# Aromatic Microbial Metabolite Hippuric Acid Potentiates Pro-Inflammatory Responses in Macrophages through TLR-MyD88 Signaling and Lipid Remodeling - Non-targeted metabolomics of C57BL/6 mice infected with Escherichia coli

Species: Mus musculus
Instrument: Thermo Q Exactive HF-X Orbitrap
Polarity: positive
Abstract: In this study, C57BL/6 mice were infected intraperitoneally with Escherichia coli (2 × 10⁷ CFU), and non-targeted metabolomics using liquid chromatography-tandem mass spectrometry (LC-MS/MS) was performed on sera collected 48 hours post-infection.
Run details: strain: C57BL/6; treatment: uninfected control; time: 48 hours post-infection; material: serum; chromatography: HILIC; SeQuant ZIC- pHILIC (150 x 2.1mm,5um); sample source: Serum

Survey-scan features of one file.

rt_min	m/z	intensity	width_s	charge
0.27	212.0957	3.6e7	8	-
0.27	104.0710	1.6e7	13	-
0.33	212.0957	3.7e7	6	-
0.35	149.0238	9.0e6	14	-
0.46	212.0957	3.6e7	6	-
0.50	149.0238	9.0e6	8	-
0.52	104.0709	1.7e7	13	-
0.61	212.0957	3.9e7	9	-
0.61	104.0709	1.6e7	3	-
0.61	171.1133	7.6e6	9	-
0.71	151.0970	7.9e6	16	-
0.73	104.0710	1.7e7	9	-
0.79	212.0957	3.8e7	13	-
0.79	171.1134	7.7e6	13	-
0.86	239.1397	8.0e6	46	-
1.01	104.0709	1.7e7	30	-
1.03	194.0852	6.8e6	15	-
1.05	149.0239	8.8e6	5	-
1.17	212.0957	3.9e7	12	-
1.30	303.2325	1.4e8	7	1
1.30	327.2325	3.3e7	7	1
1.30	285.2219	8.3e6	7	1
1.32	301.2170	2.0e7	7	1
1.32	279.2325	7.6e6	12	1
1.37	714.4703	1.6e8	7	1
1.37	473.1929	2.2e7	7	1
1.37	307.1294	9.0e6	7	1
1.41	300.1995	2.2e7	8	2
1.41	237.1491	8.2e6	9	1
1.43	149.0238	1.5e7	23	-
1.43	376.2602	1.2e7	18	1
1.45	393.2867	8.9e6	18	1
1.50	212.0957	2.4e7	17	-
1.50	243.1835	1.2e7	19	2
1.60	212.0956	2.5e7	10	-
1.71	55.1479	8.5e6	6	-
1.75	526.2939	1.2e7	20	1
1.75	57.8146	1.0e7	9	-
1.76	502.2938	9.9e6	19	1
1.78	568.3409	1.2e8	19	1
1.78	478.2939	7.0e6	19	1
1.80	524.3720	2.9e8	19	1
1.80	546.3568	4.3e7	19	1
1.82	522.3566	2.2e8	18	1
1.82	544.3409	1.7e8	18	1
1.82	58.2624	7.5e6	20	-
1.84	55.1480	2.0e7	10	-
1.86	510.3567	1.6e7	18	1
1.86	57.8150	1.5e7	13	-
1.88	520.3410	6.5e8	17	1
1.88	542.3253	1.9e7	18	1
1.88	184.0738	1.3e7	18	1
1.88	192.1599	8.8e6	3	-
1.88	124.0850	8.8e6	13	-
1.89	496.3407	1.1e9	13	1
1.89	494.3254	2.7e7	10	1
1.89	55.1481	2.7e7	12	-
1.89	55.1484	2.4e7	7	-
1.89	57.8146	1.6e7	8	-
1.89	124.0835	1.0e7	12	-
1.89	518.3253	7.6e6	15	1
1.89	55.2594	7.0e6	10	-
1.91	482.3251	1.0e7	11	1
1.91	216.1963	6.9e6	12	1
1.93	468.3095	9.0e6	8	1
1.95	192.1600	6.6e7	6	1
1.95	194.0816	2.6e7	6	1
1.95	195.1232	1.5e7	6	1
1.95	174.1494	6.8e6	21	1
1.97	151.0969	3.0e7	4	1
1.97	168.1235	2.1e7	4	1
1.97	186.0862	1.1e7	6	-
1.97	181.0265	1.1e7	3	-
1.99	190.1079	1.1e7	3	1
1.99	141.1138	8.3e6	3	-
2.03	212.0956	1.4e8	6	1
2.03	171.1133	1.9e7	10	1
2.03	190.1080	1.2e7	8	1
2.04	104.0709	2.6e7	8	1
2.04	194.0850	2.0e7	17	1
2.04	141.1139	1.1e7	6	1
2.04	118.0866	7.6e6	19	-
2.10	104.0709	2.4e7	13	1
2.40	192.1600	1.1e7	16	-
2.42	149.0238	8.6e6	11	-
2.57	194.0818	1.0e7	4	-
2.58	123.0556	1.9e7	17	-
2.64	202.1807	3.9e7	8	-
2.64	168.1235	8.8e6	17	1
2.66	195.1233	9.6e6	101	1
2.68	194.0818	1.7e7	10	1
2.70	151.0969	1.3e7	26	1
2.72	168.1235	9.2e6	48	-
2.72	104.1073	6.9e6	16	1
2.73	123.0556	4.6e7	9	-
2.75	498.3469	1.4e7	42	-
2.77	55.1480	9.0e6	21	-
2.77	494.3253	8.4e6	31	1
2.79	202.1807	7.5e8	4	1
2.79	186.0862	3.2e7	4	1
2.79	153.0663	2.9e7	3	-
2.79	111.0540	2.0e7	4	-
2.79	102.0917	1.4e7	6	1
2.79	180.0660	1.2e7	4	1
2.79	426.3222	1.1e7	4	1
2.79	105.0338	8.8e6	4	-
2.79	50.5444	7.1e6	6	-
2.81	123.0556	1.4e8	4	1
2.81	266.1521	5.3e7	4	1
2.81	154.0503	1.6e7	4	-
2.81	136.0397	8.1e6	3	-
2.81	355.2638	7.8e6	4	1
2.81	251.1032	7.5e6	4	-
2.81	118.0866	7.4e6	34	-
2.83	134.0604	1.2e8	7	1
2.83	247.1083	4.1e7	4	1
2.83	154.0696	7.6e6	8	1
2.85	127.0506	1.7e7	4	-
2.90	104.0709	7.5e6	7	-
2.92	151.0969	8.7e6	4	-
2.94	260.1863	9.8e6	9	1
3.01	118.0866	8.9e6	17	-
3.03	212.0957	4.4e7	15	-
3.09	123.0557	1.4e7	8	-
3.09	151.0970	8.7e6	38	-
3.16	118.0866	9.3e6	11	1
3.22	212.0957	5.3e7	11	-
3.28	202.1807	2.7e7	12	-
3.31	123.0557	1.3e7	6	-
3.35	220.1186	6.4e7	20	1
3.37	194.0851	8.1e6	110	1
3.39	212.0957	5.9e7	12	1
3.39	104.0710	1.4e7	7	-
3.41	123.0557	1.3e7	24	-
3.41	149.0238	9.3e6	38	-
3.42	171.1497	7.0e6	12	1
3.44	104.0709	1.5e7	7	-
3.56	232.1550	1.2e7	6	-
3.56	239.1396	6.9e6	64	-
3.67	232.1549	3.3e7	7	-
3.69	151.0969	8.9e6	25	-
3.70	104.0709	1.5e7	4	-
3.80	232.1549	4.5e7	18	1
3.80	149.0238	8.1e6	13	-
3.84	104.0709	1.6e7	18	-
3.84	132.0659	7.9e6	12	1
3.87	135.1020	8.9e6	76	-
3.89	139.0506	1.2e7	15	1
3.95	114.0665	1.2e7	4	-
3.99	114.0665	1.7e7	7	-
4.00	220.1185	7.6e6	37	-
4.06	104.0709	1.6e7	7	-
4.08	114.0665	9.7e7	6	-
4.08	212.0956	5.4e7	47	-
4.12	104.0709	1.6e7	16	-
4.15	115.0698	9.1e6	7	-
4.15	151.0969	8.8e6	27	-
4.25	135.1019	9.7e6	27	-
4.28	114.0665	3.3e8	11	1
4.30	149.0237	8.0e6	11	-
4.32	114.0665	3.0e8	10	1
4.38	137.0812	1.9e7	6	-
4.42	104.0709	1.6e7	10	-
4.42	154.1077	8.4e6	6	-
4.42	171.1132	7.0e6	45	-
4.43	254.1410	1.0e7	16	1
4.43	115.0700	7.1e6	4	-
4.49	149.0238	7.4e6	6	-
4.51	104.0709	1.7e7	8	-
4.51	151.0969	8.6e6	6	-
4.53	114.0666	7.9e7	4	-
4.53	137.0812	6.4e7	10	1
4.53	154.1078	1.6e7	13	1
4.53	119.0707	1.2e7	13	1
4.53	101.0600	1.0e7	15	1
4.53	135.1020	9.2e6	29	-
4.55	212.0957	4.1e7	16	-
4.55	281.1408	1.5e7	15	1
4.57	114.0666	5.1e7	6	-
4.64	61.0400	2.4e7	4	-
4.64	104.0709	1.8e7	13	1
4.66	171.1133	7.0e6	16	-
4.68	151.0969	8.5e6	15	-
4.70	61.0400	7.8e7	3	-
4.70	121.0724	2.3e7	3	-
4.72	61.0400	1.2e8	4	-
4.73	218.1393	2.2e7	18	1
4.77	61.0400	1.9e8	6	1
4.79	61.0399	2.3e8	4	1
4.83	61.0399	2.7e8	3	-
4.83	121.0723	1.3e8	10	-
4.83	218.1392	2.4e7	9	-
4.83	212.0956	2.3e7	12	-
4.85	85.1324	1.5e7	8	-
4.86	61.0399	3.3e8	3	1
4.88	121.0723	1.5e8	9	-
4.88	102.0665	1.5e7	4	-
4.90	61.0399	3.7e8	3	1
4.90	137.0461	2.8e7	6	-
4.92	85.1324	1.7e7	8	-
